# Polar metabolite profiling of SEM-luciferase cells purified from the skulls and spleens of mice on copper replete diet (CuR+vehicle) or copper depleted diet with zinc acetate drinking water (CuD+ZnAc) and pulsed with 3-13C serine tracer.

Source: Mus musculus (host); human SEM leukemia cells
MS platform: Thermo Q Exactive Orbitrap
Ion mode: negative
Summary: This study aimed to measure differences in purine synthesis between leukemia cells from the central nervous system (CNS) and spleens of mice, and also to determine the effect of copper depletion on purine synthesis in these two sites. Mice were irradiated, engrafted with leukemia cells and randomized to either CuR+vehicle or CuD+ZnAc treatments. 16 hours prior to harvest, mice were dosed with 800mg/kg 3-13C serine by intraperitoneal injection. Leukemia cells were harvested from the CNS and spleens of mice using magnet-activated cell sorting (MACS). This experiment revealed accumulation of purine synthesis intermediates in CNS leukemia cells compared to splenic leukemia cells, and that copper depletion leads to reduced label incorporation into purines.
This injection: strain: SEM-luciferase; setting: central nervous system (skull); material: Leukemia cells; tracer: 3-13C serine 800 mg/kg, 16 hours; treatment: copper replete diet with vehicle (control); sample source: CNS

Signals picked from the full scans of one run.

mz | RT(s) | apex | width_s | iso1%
428.952 | 538 | 8.2e5 | 9 | -
179.046 | 538 | 7.9e5 | 10 | -
205.036 | 538 | 7.6e5 | 15 | -
459.066 | 538 | 5.8e5 | 15 | -
804.115 | 538 | 5.7e5 | 13 | -
153.020 | 538 | 5.6e5 | 28 | -
169.062 | 538 | 5.2e5 | 15 | -
541.011 | 538 | 5.2e5 | 10 | -
125.766 | 538 | 5.0e5 | 11 | -
76.017 | 538 | 4.1e5 | 11 | -
629.076 | 538 | 4.0e5 | 13 | -
143.047 | 538 | 4.0e5 | 10 | -
124.041 | 538 | 2.8e5 | 8 | -
197.978 | 540 | 1.4e6 | 33 | -
197.996 | 540 | 1.3e6 | 15 | -
286.051 | 540 | 1.2e6 | 13 | -
508.056 | 540 | 1.1e6 | 13 | -
453.090 | 540 | 1.0e6 | 22 | -
260.072 | 540 | 9.7e5 | 16 | -
858.140 | 540 | 8.9e5 | 10 | -
108.004 | 540 | 8.4e5 | 17 | -
154.994 | 540 | 8.2e5 | 15 | -
530.106 | 540 | 8.1e5 | 17 | -
203.050 | 540 | 7.5e5 | 13 | -
160.008 | 540 | 7.5e5 | 15 | -
485.068 | 540 | 7.3e5 | 5 | -
105.997 | 540 | 6.8e5 | 15 | -
355.090 | 540 | 6.4e5 | 18 | -
315.043 | 540 | 6.3e5 | 17 | -
270.074 | 540 | 6.0e5 | 11 | -
205.529 | 540 | 5.9e5 | 13 | -
284.268 | 540 | 5.2e5 | 19 | -
708.108 | 540 | 4.6e5 | 9 | -
197.980 | 541 | 1.9e6 | 15 | -
114.056 | 541 | 1.4e6 | 219 | -
350.976 | 541 | 9.9e5 | 40 | -
412.065 | 541 | 9.0e5 | 22 | -
168.985 | 541 | 6.6e5 | 34 | -
181.015 | 541 | 4.0e5 | 17 | -
176.497 | 542 | 1.3e6 | 15 | -
297.154 | 542 | 1.1e6 | 146 | -
678.080 | 542 | 6.7e5 | 11 | -
346.103 | 542 | 6.1e5 | 6 | -
364.993 | 542 | 5.4e5 | 40 | -
860.065 | 542 | 4.9e5 | 7 | -
130.088 | 542 | 4.1e5 | 64 | -
78.959 | 543 | 2.0e6 | 8 | -
135.945 | 543 | 1.1e6 | 111 | -
697.055 | 543 | 7.0e5 | 11 | -
153.067 | 543 | 5.3e5 | 15 | -
141.031 | 543 | 3.2e5 | 7 | -
227.962 | 544 | 2.1e6 | 24 | -
354.074 | 544 | 1.9e6 | 11 | -
153.992 | 544 | 1.5e6 | 9 | -
857.066 | 544 | 1.3e6 | 11 | -
297.884 | 544 | 1.0e6 | 13 | -
427.959 | 544 | 9.7e5 | 22 | -
183.971 | 544 | 9.1e5 | 27 | -
495.082 | 544 | 5.6e5 | 16 | -
259.047 | 544 | 5.6e5 | 17 | -
260.024 | 544 | 5.2e5 | 13 | -
558.067 | 544 | 4.9e5 | 11 | -
365.003 | 544 | 4.4e5 | 6 | -
153.947 | 544 | 4.1e5 | 10 | -
311.063 | 544 | 3.5e5 | 25 | -
467.086 | 544 | 3.2e5 | 16 | -
376.978 | 544 | 2.8e5 | 10 | -
142.999 | 545 | 3.5e6 | 49 | -
192.989 | 545 | 1.4e6 | 10 | -
525.013 | 545 | 1.1e6 | 9 | -
859.063 | 545 | 9.6e5 | 11 | -
369.022 | 545 | 8.7e5 | 11 | -
334.127 | 545 | 8.4e5 | 16 | -
121.041 | 545 | 7.0e5 | 50 | -
216.016 | 545 | 4.8e5 | 23 | -
389.035 | 545 | 4.4e5 | 37 | -
166.015 | 545 | 4.1e5 | 10 | -
319.032 | 545 | 3.7e5 | 13 | -
243.063 | 545 | 2.8e5 | 7 | -
229.013 | 546 | 1.6e6 | 14 | -
446.035 | 546 | 1.3e6 | 15 | -
566.981 | 546 | 6.7e5 | 17 | -
374.980 | 546 | 5.5e5 | 14 | -
231.957 | 546 | 4.7e5 | 19 | -
218.031 | 548 | 3.1e6 | 48 | -
354.002 | 548 | 3.0e6 | 13 | -
393.050 | 548 | 2.1e6 | 40 | -
267.073 | 548 | 1.5e6 | 15 | -
527.009 | 548 | 6.3e5 | 7 | -
536.064 | 548 | 6.3e5 | 15 | -
170.999 | 548 | 6.0e5 | 9 | -
423.080 | 548 | 4.9e5 | 16 | -
144.031 | 548 | 4.9e5 | 47 | -
428.952 | 548 | 4.3e5 | 5 | -
115.040 | 548 | 3.8e5 | 15 | -
170.010 | 548 | 2.9e5 | 14 | -
113.036 | 548 | 2.7e5 | 11 | -
127.999 | 549 | 1.4e6 | 36 | -
249.062 | 549 | 1.0e6 | 18 | -
546.101 | 549 | 4.8e5 | 13 | -
